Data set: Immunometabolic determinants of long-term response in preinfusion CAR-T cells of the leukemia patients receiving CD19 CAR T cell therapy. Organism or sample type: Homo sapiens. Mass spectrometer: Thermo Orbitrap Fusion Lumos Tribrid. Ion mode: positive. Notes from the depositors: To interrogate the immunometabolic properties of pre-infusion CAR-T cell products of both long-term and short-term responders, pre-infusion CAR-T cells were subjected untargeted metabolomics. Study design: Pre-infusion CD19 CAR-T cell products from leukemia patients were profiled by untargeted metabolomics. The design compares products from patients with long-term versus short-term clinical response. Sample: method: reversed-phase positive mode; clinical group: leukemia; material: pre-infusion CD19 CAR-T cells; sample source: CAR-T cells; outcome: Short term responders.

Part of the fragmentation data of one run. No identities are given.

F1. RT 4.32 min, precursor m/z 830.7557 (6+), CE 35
Product m/z    I(rel)
178.2868       4.2
183.1491       1.4
226.1191       4.1
240.1347       2.0
244.1295       2.3
313.1879       1.3
585.2535       1.2
619.3060       1.1
717.3693       1.6
773.3927       1.5
773.6421       1.1
777.8976       1.5
778.1484       2.6
778.3907       1.6
813.4215       1.6
819.9255       1.6
822.4033       1.1
823.4260       1.4
827.7536       2.2
827.9193       1.6
830.7578       100.0
935.9775       1.6
936.4772       2.1
936.9770       1.3
938.4878       1.2
998.8494       1.3
1005.4531      1.7
1037.1956      1.5

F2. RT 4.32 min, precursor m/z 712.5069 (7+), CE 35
Product m/z    I(rel)
226.1189       6.1
658.7469       5.1
658.9478       13.1
659.1483       10.2
659.3488       8.0
664.5462       12.9
664.7478       11.1
664.9481       7.5
665.1495       5.2
697.2153       6.5
697.3583       5.9
709.5064       7.0
709.6487       14.3
709.7916       14.4
709.9368       9.8
710.0777       10.1
712.5071       100.0
778.1496       6.8
778.3907       6.9
813.0833       12.2
813.2498       26.1
813.4163       25.5
813.5848       15.4
813.7518       11.2
813.9179       5.6
830.9104       18.4
831.4091       15.4
831.9106       8.7

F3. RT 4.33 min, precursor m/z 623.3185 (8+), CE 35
Product m/z    I(rel)
620.9431       37.7
621.0677       33.5
621.1929       35.4
621.3172       33.1
621.4428       11.1
623.3184       20.7
658.7444       11.1
658.9469       15.2
659.1467       11.8
659.3481       10.0
664.5461       17.6
664.7468       11.0
678.6345       18.6
678.7794       11.7
679.0656       14.6
693.0718       10.1
693.2150       12.9
693.3583       14.9
693.5029       15.5
696.9281       19.0
697.0708       76.6
697.2144       70.5
697.3574       70.2
697.5009       100.0
697.6434       18.2
697.7864       14.1
778.3870       16.6
778.8842       10.4

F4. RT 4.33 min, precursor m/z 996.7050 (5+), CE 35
Product m/z    I(rel)
213.0872       1.0
226.1190       4.9
240.1347       2.3
244.1298       2.5
296.1245       1.1
355.1631       1.2
442.2304       1.0
560.2031       1.0
656.3622       1.1
935.9757       1.2
936.4785       1.5
975.6987       1.4
980.5041       1.0
982.8580       1.0
983.5159       1.0
983.7094       1.2
984.8975       1.2
992.8998       1.5
993.1083       1.4
993.3073       2.0
993.4998       2.4
996.7094       100.0
1005.4514      1.5
1036.8630      1.1
1037.1970      1.4
1106.5780      1.3
1152.5950      2.3
1660.8125      1.5

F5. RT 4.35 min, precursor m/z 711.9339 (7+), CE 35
Product m/z    I(rel)
226.1188       25.0
240.1346       27.5
658.9473       40.8
659.1473       30.5
659.3490       34.4
664.5475       34.0
664.7468       72.1
664.9471       53.0
665.1472       25.7
709.5062       28.9
709.6478       36.3
709.7919       70.1
709.9352       48.1
710.0774       27.1
710.2208       39.9
710.3624       20.8
711.9354       61.6
778.1478       20.6
813.0825       42.4
813.2493       64.1
813.4156       100.0
813.5835       56.9
813.7513       51.4
813.9180       31.2
830.6827       23.5
830.9111       67.7
831.4080       68.4
831.9102       41.1

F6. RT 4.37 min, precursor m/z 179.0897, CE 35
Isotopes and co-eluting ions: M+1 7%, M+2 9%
Product m/z    I(rel)
92.0575        4.5
106.0733       10.6
116.0576       5.1
118.0608       8.2
121.0843       4.8
131.0686       27.0
133.0842       100.0
179.0901       7.0

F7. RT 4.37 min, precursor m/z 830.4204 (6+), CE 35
Product m/z    I(rel)
178.2818       46.3
178.2931       8.4
226.1184       10.0
240.1349       8.8
268.7193       5.0
312.3211       4.7
313.1895       7.5
322.2098       4.7
344.9550       5.1
531.2851       5.7
602.8771       5.8
648.3452       5.6
762.1517       6.0
778.3946       6.3
780.8484       5.7
786.4092       5.6
823.4135       8.2
823.9286       7.5
827.5870       10.0
827.7507       10.2
830.4227       100.0
938.0875       6.0
940.7316       7.9
993.9978       5.9
999.1646       9.5
1017.9705      6.3
1359.9524      6.1
1908.8435      6.2

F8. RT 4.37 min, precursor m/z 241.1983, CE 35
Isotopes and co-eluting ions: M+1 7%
Product m/z    I(rel)
75.0261        75.6
93.0366        100.0
115.0572       6.3
213.1676       4.7
241.1990       40.9

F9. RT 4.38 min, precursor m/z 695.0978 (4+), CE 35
Product m/z    I(rel)
178.2849       16.7
199.1804       13.4
227.1751       4.0
253.0934       3.0
275.1255       3.0
368.1197       7.0
621.3475       5.1
621.8486       3.4
658.8354       4.3
670.8782       4.0
671.3828       4.1
690.8447       3.7
691.0988       2.9
695.0985       100.0
808.3685       3.8
808.7117       3.8
821.3179       3.2
840.0823       3.9
851.4071       6.1
851.7413       3.3
852.0829       2.7
887.4289       5.0
980.4080       4.6
1015.5161      3.4
1064.3994      3.0
1081.9912      3.4
1324.5372      2.9
1730.4454      2.8

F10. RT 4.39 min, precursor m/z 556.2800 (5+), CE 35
Product m/z    I(rel)
199.1809       22.4
414.5674       15.9
485.2879       13.4
552.8784       25.1
553.0807       20.2
556.2817       77.4
621.3466       63.4
621.8500       35.9
638.5587       12.2
639.0605       22.4
651.8384       16.0
656.8835       19.6
658.3295       19.2
658.5871       29.9
658.8353       20.1
662.7756       100.0
663.2775       70.3
663.7758       23.5
666.8285       29.7
667.0751       17.3
670.8818       81.0
671.3834       55.1
671.8870       19.8
719.3168       33.7
741.6720       11.6
786.3751       14.9
887.4274       15.5
986.4951       16.5

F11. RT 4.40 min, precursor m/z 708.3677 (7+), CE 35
Product m/z    I(rel)
178.2824       4.5
226.1187       2.5
348.0709       3.7
569.2568       2.6
592.6472       2.3
700.0703       2.5
706.3678       2.4
708.3690       100.0
719.4037       3.3
766.8979       2.8
767.2270       2.9
773.8210       3.5
774.0193       2.1
774.2169       2.9
774.4166       3.5
788.2279       3.6
788.4254       5.2
788.6252       6.1
789.3090       2.3
811.0435       4.3
811.2418       2.6
887.9625       8.5
888.4637       9.2
888.9644       3.9
902.3578       4.4
903.3580       2.4
967.5234       2.2
976.5074       2.4

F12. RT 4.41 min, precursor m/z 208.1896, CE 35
Product m/z    I(rel)
71.0603        47.5
84.9596        100.0
102.9703       11.6
121.0840       16.7
125.9862       12.3
143.9968       13.7
156.9745       18.9
174.9851       30.2
184.9695       57.2

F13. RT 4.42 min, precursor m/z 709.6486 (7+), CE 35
Product m/z    I(rel)
226.1197       30.1
655.5498       24.7
655.7504       41.2
655.9507       43.6
656.1510       33.8
656.3555       22.7
661.1487       34.8
661.3486       54.1
661.5492       49.0
661.7494       32.4
694.9331       22.2
695.0762       24.9
707.2269       34.8
707.3717       45.6
707.5137       62.9
707.6561       51.4
707.8005       31.3
773.9000       26.1
774.1501       22.1
810.2508       29.7
810.4182       77.6
810.5855       85.8
810.7523       100.0
810.9193       77.6
811.0865       43.9
830.9079       67.0
831.4095       57.8
831.9104       28.9

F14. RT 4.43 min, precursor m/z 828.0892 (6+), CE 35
Product m/z    I(rel)
183.1499       1.4
213.0877       2.4
226.1195       4.1
240.1352       2.6
244.1301       2.0
544.2095       1.6
769.3949       1.5
769.6449       1.6
769.8936       1.4
773.6487       1.6
773.8995       2.7
774.1498       2.6
810.7529       1.5
819.4356       1.6
825.0960       1.8
825.2630       2.5
825.4278       1.8
825.5955       1.6
826.4402       1.9
828.0986       100.0
830.9041       4.0
831.4058       3.8
831.9067       1.5
935.9766       2.0
936.4781       2.4
936.9811       1.4
993.5089       2.0
1005.4511      1.4

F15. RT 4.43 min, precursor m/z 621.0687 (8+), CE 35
Product m/z    I(rel)
618.8199       10.1
618.9448       36.4
619.0702       40.9
619.1949       38.6
619.3193       51.7
619.4442       12.5
655.7495       18.3
655.9495       15.3
656.1501       13.2
661.3481       11.9
661.5483       10.9
676.3528       12.2
676.4962       15.1
676.6391       10.4
676.7822       12.3
690.7894       13.8
690.9321       12.3
691.0757       12.5
691.2186       12.8
694.6459       20.0
694.7889       88.2
694.9312       97.3
695.0732       79.5
695.2154       100.0
695.3581       26.3
695.5012       20.9
778.3857       11.4
778.8870       10.3

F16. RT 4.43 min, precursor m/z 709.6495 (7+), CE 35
Product m/z    I(rel)
226.1184       15.7
655.5479       20.8
655.7487       33.5
655.9487       29.9
656.1498       20.2
661.1464       17.6
661.3473       38.0
661.5479       32.0
661.7488       21.3
694.9304       16.1
695.0740       14.6
707.2219       30.1
707.3640       33.0
707.5078       41.5
707.6513       30.9
707.7943       17.4
709.6547       100.0
773.8983       14.1
810.2502       16.1
810.4170       60.0
810.5840       75.3
810.7509       66.9
810.9183       40.9
811.0861       17.3
826.4330       16.1
830.9064       45.0
831.4088       36.4
831.9091       16.9

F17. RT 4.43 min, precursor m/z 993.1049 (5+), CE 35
Product m/z    I(rel)
213.0876       11.5
226.1194       25.0
240.1351       12.2
244.1300       12.2
313.1884       6.4
344.1288       7.2
544.2097       8.9
972.3051       6.9
972.5051       11.8
972.7050       7.6
972.9055       6.6
977.5233       6.0
989.7119       6.0
989.9092       9.7
990.1099       11.5
990.3048       9.6
990.5119       11.9
993.1151       100.0
1005.4510      7.3
1031.5298      6.8
1101.5780      7.2
1101.9113      6.6
1148.3447      9.6
1148.5939      13.6
1148.8441      9.3
1149.0952      6.1
1660.8087      7.7
1661.8086      6.6

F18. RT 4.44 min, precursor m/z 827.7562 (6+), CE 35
Product m/z    I(rel)
178.2832       7.0
183.1496       3.4
213.0875       5.8
226.1194       11.0
240.1350       6.9
244.1299       5.7
344.1284       3.9
544.2100       3.7
769.3965       3.8
773.6505       4.5
773.9012       7.9
810.4243       3.5
819.4374       4.5
821.9177       4.1
822.4181       3.6
824.9267       6.3
825.0930       4.8
825.2623       4.9
825.4276       6.2
826.1869       4.0
827.7653       100.0
830.9088       10.6
831.4106       8.1
916.3779       3.4
935.9790       6.9
936.4821       7.2
993.5139       4.8
1005.4551      3.9

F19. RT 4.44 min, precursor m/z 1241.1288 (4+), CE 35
Product m/z    I(rel)
213.0877       9.6
226.1195       21.9
240.1352       8.0
244.1301       11.0
344.1290       6.5
355.1627       4.3
544.2099       6.6
1101.5778      7.6
1101.9116      6.2
1215.3768      4.4
1236.8850      5.4
1237.1349      8.6
1237.3854      9.9
1237.6365      10.8
1237.8848      5.9
1238.1335      4.3
1241.1403      100.0
1360.7119      4.1
1465.7802      6.5
1466.2802      4.8
1525.1147      4.2
1525.4508      4.3
1530.7883      12.6
1531.1240      17.9
1531.4576      14.8
1531.7931      7.6
1660.8092      9.1
1661.8123      7.5

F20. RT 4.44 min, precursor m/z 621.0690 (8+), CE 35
Product m/z    I(rel)
178.2882       7.6
618.9442       28.0
619.0695       39.0
619.1950       19.9
619.3196       31.2
619.4455       20.6
655.5489       9.0
655.7502       22.0
655.9505       12.0
656.1509       9.7
656.3560       7.4
661.3489       15.2
676.3531       12.7
676.4974       14.2
676.6382       7.9
690.7886       9.8
690.9313       12.5
692.3572       9.4
694.6450       9.6
694.7880       69.5
694.9312       100.0
695.0746       41.6
695.2175       44.4
695.3607       48.9
695.5040       14.5
695.6463       7.3
778.3863       11.3
778.8889       10.5

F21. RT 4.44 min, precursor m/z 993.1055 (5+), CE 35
Product m/z    I(rel)
178.2872       4.4
213.0877       6.9
226.1196       13.8
240.1354       6.2
244.1302       6.0
313.1887       3.0
344.1294       4.6
544.2110       4.3
830.9123       3.5
972.3034       5.2
972.5070       4.1
972.7070       3.6
977.5291       2.9
989.7110       4.5
989.9120       6.9
990.1132       6.6
990.3109       6.3
990.5162       3.2
993.1159       100.0
1005.4548      3.4
1101.5793      4.0
1144.3430      3.1
1148.3480      4.2
1148.6007      3.6
1148.8486      5.4
1465.7876      3.4
1660.8191      4.8
1661.8207      3.2

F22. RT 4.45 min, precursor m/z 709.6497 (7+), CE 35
Product m/z    I(rel)
183.1497       18.6
213.0869       28.9
226.1188       38.9
240.1343       21.2
655.9488       58.2
656.1495       58.5
656.3491       37.5
656.5524       18.8
661.5476       54.1
661.7482       40.9
661.9496       50.9
695.2189       20.6
707.5069       41.1
707.6497       90.3
707.7933       64.4
707.9370       52.9
708.0760       26.6
774.3983       19.1
789.4128       29.0
810.5814       29.5
810.7509       93.7
810.9176       100.0
811.0855       69.1
811.2520       71.2
811.4190       34.4
830.9062       30.5
831.4067       62.5
831.9085       43.4

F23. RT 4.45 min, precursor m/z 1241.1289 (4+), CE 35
Product m/z    I(rel)
213.0875       5.5
226.1194       8.3
244.1299       4.9
1237.6328      4.8
1237.8876      5.8
1242.6371      100.0
1242.8872      38.6
1243.1388      9.0
1531.4556      8.5
1531.7930      7.6
1532.1233      4.6

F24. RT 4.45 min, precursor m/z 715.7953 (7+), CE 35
Product m/z    I(rel)
178.2863       3.5
226.1192       4.8
663.7539       4.2
663.9547       6.1
664.1554       4.7
664.3558       5.1
669.3530       4.0
669.5546       7.9
669.7543       6.6
669.9545       5.4
700.9352       3.8
713.0816       5.4
713.2248       8.7
713.3675       8.9
713.5106       8.7
713.6539       4.7
715.7990       100.0
755.8958       3.3
784.1557       3.9
817.0889       4.4
817.2556       7.8
817.4229       9.6
817.5898       10.1
817.7568       9.0
817.9246       4.8
830.9081       9.2
831.4095       8.1
831.9114       4.5

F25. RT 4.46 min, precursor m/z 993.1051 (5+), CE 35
Product m/z    I(rel)
178.2803       30.5
178.2904       20.3
213.0873       22.9
226.1194       48.6
240.1352       21.9
244.1299       22.1
313.1875       10.5
544.2092       18.6
826.9345       11.5
831.4083       12.0
936.9852       13.1
984.9180       10.3
990.3149       20.0
990.5106       19.1
990.6969       11.3
990.8983       12.1
994.7135       100.0
994.9133       23.4
995.1137       24.0
1101.5784      11.4
1101.9105      11.1
1102.2435      12.9
1102.5846      10.3
1124.5923      10.3
1148.8439      20.5
1149.0977      11.9
1149.3452      20.7
1661.8175      11.4

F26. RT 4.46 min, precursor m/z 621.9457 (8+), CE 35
Product m/z    I(rel)
178.2888       15.0
608.1915       8.8
618.9437       13.8
619.0693       64.6
619.1951       48.2
619.3205       28.3
619.4445       14.9
635.3251       10.5
655.5494       8.9
655.7496       15.5
655.9493       12.9
656.3537       9.5
661.3474       12.9
661.5482       12.1
668.3503       11.6
668.4938       8.8
676.4952       14.2
676.6391       21.1
690.9317       20.6
691.0746       14.1
694.7877       37.9
694.9306       91.9
695.0736       100.0
695.2169       33.3
695.3603       27.4
695.5044       15.6
774.1490       9.6
778.3862       10.7

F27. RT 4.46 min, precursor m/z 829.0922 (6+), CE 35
Product m/z    I(rel)
178.2849       64.3
183.1489       10.6
213.0870       12.9
226.1189       32.7
240.1348       18.4
244.1296       15.1
619.3040       9.6
770.1487       16.7
770.4009       17.4
774.1488       23.3
774.4006       16.9
810.9175       16.6
820.4299       11.8
821.4236       21.8
825.4199       19.9
825.5865       10.9
825.9216       13.2
826.6842       13.9
826.9327       19.5
829.0921       100.0
830.9082       18.5
831.4097       16.0
831.9079       24.6
935.6851       13.4
936.4756       12.3
936.9722       15.7
993.5045       14.7
993.8430       15.1

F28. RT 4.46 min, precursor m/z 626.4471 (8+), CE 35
Product m/z    I(rel)
623.9473       12.6
624.0721       23.8
624.1978       38.1
624.3232       28.0
624.4491       28.2
624.5750       11.2
626.4489       19.0
663.9562       11.4
664.1548       9.5
669.5530       10.0
669.7540       8.2
669.9543       7.0
682.2134       16.2
682.3580       11.5
682.5009       7.8
682.6439       9.4
696.6490       8.5
697.0806       8.5
697.3638       9.0
698.3611       12.1
700.5053       25.1
700.6493       62.9
700.7925       85.5
700.9353       75.6
701.0783       100.0
701.2216       25.1
701.3652       12.6
778.3875       9.0

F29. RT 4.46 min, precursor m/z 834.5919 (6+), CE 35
Product m/z    I(rel)
178.2843       16.6
213.0872       9.8
226.1189       17.1
240.1347       8.9
244.1294       6.3
755.6423       6.2
779.8992       7.6
783.9051       8.1
784.1551       10.3
784.4071       8.2
784.6578       7.7
829.9344       7.3
830.9080       11.1
831.4113       11.5
831.7604       8.7
831.9147       8.7
832.0916       18.2
832.2580       11.7
832.4292       20.2
832.5936       9.4
834.5961       100.0
836.6867       9.3
836.9364       6.0
927.4764       5.8
935.9768       6.8
936.4799       6.8
964.4924       5.6
1005.4490      7.3

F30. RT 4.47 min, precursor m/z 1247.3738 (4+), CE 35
Product m/z    I(rel)
178.2849       0.9
213.0876       1.7
226.1194       4.0
240.1347       1.0
244.1300       2.4
344.1281       1.3
544.2079       1.0
585.2559       1.1
1101.9089      1.1
1154.0935      1.6
1186.3550      0.8
1220.8704      1.0
1221.1211      1.0
1221.3746      1.3
1242.6284      1.9
1242.8810      4.0
1243.1285      2.2
1243.3802      0.8
1247.3805      100.0
1503.7626      1.4
1532.4462      1.0
1532.7643      1.2
1538.1121      2.7
1538.4509      3.5
1538.7853      3.5
1539.1171      2.4
1682.7874      1.6
1683.7900      1.3

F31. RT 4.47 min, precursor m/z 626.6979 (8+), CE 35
Product m/z    I(rel)
178.2890       11.1
613.4415       8.9
623.9457       23.4
624.0707       20.3
624.1954       18.0
624.3216       37.9
624.4467       26.2
624.5715       24.4
624.6957       13.9
626.6981       23.7
663.7534       11.0
664.1525       7.7
664.3524       9.6
682.0679       8.9
682.2087       10.9
682.3558       10.2
682.4983       16.5
696.7903       13.3
698.3584       8.9
700.5037       36.8
700.6458       51.7
700.7900       64.5
700.9331       100.0
701.0761       55.6
701.2186       38.9
701.3619       36.4
701.5051       10.4
778.3831       9.8

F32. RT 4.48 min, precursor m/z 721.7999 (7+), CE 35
Product m/z    I(rel)
178.2820       17.1
226.1193       11.8
661.3498       14.1
711.5087       13.7
711.6528       12.9
711.7957       14.0
711.9385       15.3
712.0817       17.0
713.3657       19.3
713.5093       15.5
713.6530       19.9
721.8015       100.0
824.0916       13.2
824.2562       17.4
829.9270       33.8
830.0933       47.1
830.2598       30.4
830.4280       37.0
830.5948       17.4
830.9100       15.9
831.4094       15.7
831.7595       22.4
831.9243       72.0
832.0926       95.3
832.2595       87.0
832.4265       73.3
832.5934       50.3
832.7618       26.9

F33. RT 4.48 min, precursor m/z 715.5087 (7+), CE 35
Product m/z    I(rel)
213.0869       10.4
226.1186       16.4
240.1343       11.3
244.1295       10.5
585.2517       11.7
663.9528       30.7
664.1542       20.6
664.3541       18.3
669.3487       12.4
669.5525       27.3
669.7537       11.3
669.9510       22.9
713.0806       18.7
713.2249       28.7
713.3662       32.6
713.5099       22.7
715.5100       100.0
783.9054       11.6
784.6539       12.8
817.0825       14.4
817.2534       38.6
817.4207       51.2
817.5874       38.3
817.7531       18.8
830.9055       32.2
831.4084       15.5
831.9086       12.9
851.4200       11.6

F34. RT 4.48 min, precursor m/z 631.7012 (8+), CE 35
Product m/z    I(rel)
178.2791       44.2
178.2899       49.3
618.4439       23.5
629.3257       88.8
629.4523       76.1
629.7029       28.8
631.7030       35.3
696.4993       22.0
696.6474       25.2
698.7879       38.0
706.3678       27.7
706.5095       60.3
706.6527       93.8
706.7944       59.9
706.9392       100.0
707.0829       41.5
709.2259       26.7
711.2206       26.7
711.5085       27.9
711.6530       38.7
713.3652       45.7
713.5124       30.3
713.6519       33.8
713.7966       55.8
812.5828       27.1
813.0789       21.9
814.7520       41.1
815.0818       24.6

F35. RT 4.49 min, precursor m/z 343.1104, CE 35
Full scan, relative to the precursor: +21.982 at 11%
Product m/z    I(rel)
146.0393       16.1
164.0497       19.6
191.0325       36.9
209.0430       100.0
227.0538       52.5
343.1106       37.4

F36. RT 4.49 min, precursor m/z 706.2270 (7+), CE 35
Product m/z    I(rel)
207.1132       1.8
226.1193       3.1
244.1298       2.1
530.1937       2.0
569.2585       5.0
592.3136       1.8
703.8003       1.9
706.2284       100.0
719.4052       1.8
757.3209       2.2
773.3166       2.9
774.0211       3.5
774.2211       4.1
774.4223       3.6
774.6221       2.6
784.8264       1.7
788.0273       3.1
788.2277       5.3
788.4283       6.4
788.6290       4.4
788.8296       3.4
811.0461       1.9
886.3648       8.1
887.3684       3.6
887.9661       6.8
888.4673       6.7
888.9686       3.4
1105.5515      2.5

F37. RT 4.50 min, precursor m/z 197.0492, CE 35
Product m/z    I(rel)
62.9816        4.9
67.0543        2.7
71.0490        4.7
82.0386        2.4
85.0283        2.5
95.0855        5.5
133.1015       3.6
134.0455       5.4
151.0753       2.3
155.0923       2.8
179.0389       4.3
197.0494       100.0

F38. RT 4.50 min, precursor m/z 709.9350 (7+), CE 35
Product m/z    I(rel)
178.2843       8.4
226.1191       5.4
240.1349       4.9
655.7493       7.4
655.9498       8.6
656.1511       6.0
661.1479       6.2
661.3491       10.9
661.5494       9.8
661.7501       7.9
694.9319       4.8
707.0757       4.6
707.2207       4.9
707.3641       5.9
707.5069       8.7
707.6513       11.5
709.9376       100.0
774.1496       5.9
810.2510       5.7
810.4178       16.8
810.5848       18.8
810.7518       17.3
810.9186       16.0
811.0873       9.1
826.6846       5.2
830.9082       11.9
831.4106       11.5
831.9099       5.2

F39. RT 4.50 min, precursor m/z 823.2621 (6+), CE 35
Product m/z    I(rel)
213.0872       7.7
226.1190       13.1
244.1296       9.2
530.1933       7.0
569.2583       5.9
719.4070       5.9
816.4311       5.5
820.5961       7.4
821.0967       5.5
823.2688       100.0
886.3644       18.0
887.3685       6.6
887.9653       22.2
888.4661       20.4
888.9684       14.1
916.8822       7.5
917.0823       6.1
917.2844       6.0
967.0216       6.0
967.2736       8.1
967.5228       9.6
976.5113       7.0
985.0326       8.9
985.2822       15.5
985.5328       12.1
985.7853       5.4
1105.5515      7.5
1319.6815      5.6

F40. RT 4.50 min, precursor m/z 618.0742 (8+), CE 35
Product m/z    I(rel)
569.2576       21.3
618.0745       100.0
657.0235       11.3
657.1902       15.9
657.3578       10.4
675.8702       9.4
676.0378       15.1
676.2047       7.3
689.6482       7.7
689.7911       24.0
689.9342       42.3
690.0775       32.6
690.2205       21.6
690.3640       21.9
697.5451       6.9
706.8817       12.2
707.0482       20.0
707.2155       14.0
707.3822       7.7
707.5494       6.7
764.4020       7.0
774.0186       7.0
774.2193       7.1
788.2262       7.9
788.4268       9.3
788.6271       7.6
887.9638       9.2
888.4650       9.4

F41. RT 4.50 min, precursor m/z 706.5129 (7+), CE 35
Product m/z    I(rel)
207.1130       3.6
226.1191       5.8
244.1297       4.2
530.1926       3.5
569.2577       8.7
703.5131       3.7
703.7980       3.4
704.0869       4.3
706.5107       100.0
757.3203       4.1
773.3153       4.7
774.0193       6.5
774.2194       8.6
774.4207       8.1
774.6209       4.0
784.8240       4.2
788.2260       9.7
788.4274       11.3
788.6279       8.5
788.8276       7.7
886.3629       14.8
887.3658       8.0
887.9645       11.4
888.4652       12.6
888.9676       8.7
889.4696       3.2
976.5083       3.4
1105.5488      4.6

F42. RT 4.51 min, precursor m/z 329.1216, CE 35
Product m/z    I(rel)
98.9841        17.6
166.0557       4.1
168.0713       4.6
195.0540       11.9
213.0646       6.3
221.1246       16.3
239.1354       47.5
248.1074       11.4
266.1181       100.0
284.1286       63.3
311.1118       5.3
329.1223       29.1

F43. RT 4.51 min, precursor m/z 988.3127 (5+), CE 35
Product m/z    I(rel)
178.2866       3.0
213.0876       2.6
226.1193       6.7
244.1300       4.1
530.1941       1.8
719.4075       1.9
887.9653       2.1
888.4681       1.6
976.5079       2.0
984.5165       3.0
984.7133       2.6
984.9151       2.4
985.3078       1.4
985.5160       1.4
988.3172       100.0
1052.5541      1.6
1105.5535      2.6
1106.5634      1.3
1141.6003      1.3
1145.3506      1.8
1145.6011      5.6
1145.8514      5.9
1146.1019      5.7
1146.3528      4.4
1146.6035      1.5
1319.6846      1.4
1774.9233      1.3
1775.9265      1.5

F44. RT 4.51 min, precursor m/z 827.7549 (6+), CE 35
Product m/z    I(rel)
178.2780       7.6
178.2890       12.7
183.1492       5.2
213.0872       8.0
226.1188       12.4
240.1346       5.9
244.1295       7.4
258.1086       4.5
769.6427       4.3
773.9012       7.9
774.1499       8.2
774.3956       6.5
810.9182       5.6
819.6865       5.9
820.5867       5.8
820.7563       4.3
825.0944       4.2
825.4226       6.0
827.7576       100.0
830.9062       9.7
831.4078       9.5
831.9111       4.1
935.9754       7.6
936.4768       7.2
951.4835       4.5
993.5089       6.3
993.8483       4.9
1005.4512      4.7

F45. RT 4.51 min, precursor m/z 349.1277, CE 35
Product m/z    I(rel)
170.0670       14.3
195.0540       4.6
197.0495       100.0
215.0603       33.9
239.1355       8.4
266.1180       34.9
284.1285       18.7
286.0766       4.6
293.1007       6.9
311.1113       5.2
329.1218       41.0

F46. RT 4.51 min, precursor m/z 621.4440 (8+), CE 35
Product m/z    I(rel)
178.2852       46.1
226.1188       10.3
585.2531       10.9
618.9429       36.1
619.0677       59.1
619.1935       36.6
619.3171       26.0
619.4440       21.5
621.4448       24.7
655.7482       18.6
655.9485       25.5
656.1480       11.1
656.3543       10.6
661.3458       20.1
661.5469       18.0
676.4935       15.8
676.7808       10.4
690.9308       12.1
691.0733       10.9
691.3600       13.7
694.6437       15.3
694.7865       53.8
694.9293       100.0
695.0728       68.0
695.2157       57.6
695.3589       50.5
695.6443       9.8
778.3842       13.8

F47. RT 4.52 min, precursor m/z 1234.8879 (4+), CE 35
Product m/z    I(rel)
213.0875       1.7
226.1192       5.7
244.1298       2.8
530.1936       1.6
719.4081       1.3
1230.1433      1.2
1230.3938      2.4
1230.6436      2.1
1230.8975      1.6
1231.1451      1.6
1234.8958      100.0
1319.6844      1.0
1410.7250      1.6
1413.0941      1.3
1448.7334      1.0
1456.4424      1.0
1456.7742      1.1
1521.4609      1.4
1521.7928      1.6
1522.1310      1.2
1526.7977      1.7
1527.1322      5.5
1527.4673      6.8
1527.8025      6.8
1528.1372      3.9
1528.4700      1.4
1774.9266      2.6
1775.9302      2.4

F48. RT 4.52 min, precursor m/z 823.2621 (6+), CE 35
Product m/z    I(rel)
178.2770       4.5
178.2886       11.1
213.0871       5.6
226.1188       12.2
244.1293       5.4
592.3111       4.9
811.5920       4.4
820.5937       5.3
820.7619       7.9
820.9305       4.5
823.2635       100.0
886.3643       12.8
887.3652       5.5
887.9647       19.4
888.4650       16.6
888.9657       4.6
916.6807       5.0
917.2823       4.6
967.0202       7.3
967.2717       6.8
976.5076       5.0
984.7797       5.9
985.0311       6.0
985.2828       6.2
985.5330       6.9
1052.5531      4.6
1105.5483      8.1
1319.6892      5.3

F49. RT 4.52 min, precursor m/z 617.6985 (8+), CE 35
Product m/z    I(rel)
178.2846       18.6
226.1196       17.3
569.2592       51.1
617.7031       23.5
657.0257       39.1
657.1918       39.0
657.3595       17.8
675.8719       44.3
676.0395       37.2
676.2072       16.4
689.6516       16.5
689.7925       80.9
689.9363       100.0
690.0794       39.8
690.2224       49.9
690.3655       44.4
706.7167       18.9
706.8834       43.6
707.0503       42.7
707.2171       25.8
707.3841       23.8
764.2369       24.9
774.0210       14.8
774.2209       17.9
788.2278       29.8
788.4302       21.2
887.9659       29.9
888.4684       19.1

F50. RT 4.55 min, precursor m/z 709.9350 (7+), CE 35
Product m/z    I(rel)
226.1193       6.0
240.1350       5.7
655.5488       4.9
655.7498       9.1
655.9505       7.0
661.1487       6.0
661.3488       8.5
661.5500       9.9
661.7499       9.3
694.7872       4.0
707.2215       10.4
707.3651       11.5
707.5082       8.5
707.6507       8.8
707.7950       4.1
707.9372       4.0
709.9382       100.0
773.9004       5.7
810.2515       5.7
810.4189       10.4
810.5856       15.5
810.7534       22.5
810.9207       11.8
811.0864       8.2
826.6846       4.1
830.9080       10.9
831.4113       11.2
831.9114       5.4

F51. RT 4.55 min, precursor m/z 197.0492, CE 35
Product m/z    I(rel)
62.9816        6.1
64.0116        4.9
81.0697        8.1
85.0284        7.4
90.8983        5.8
91.0541        5.8
95.0856        12.8
99.0441        6.7
109.0648       5.3
109.1011       6.8
110.0511       4.4
121.0842       4.9
134.0453       7.1
179.0383       5.2
197.0494       100.0
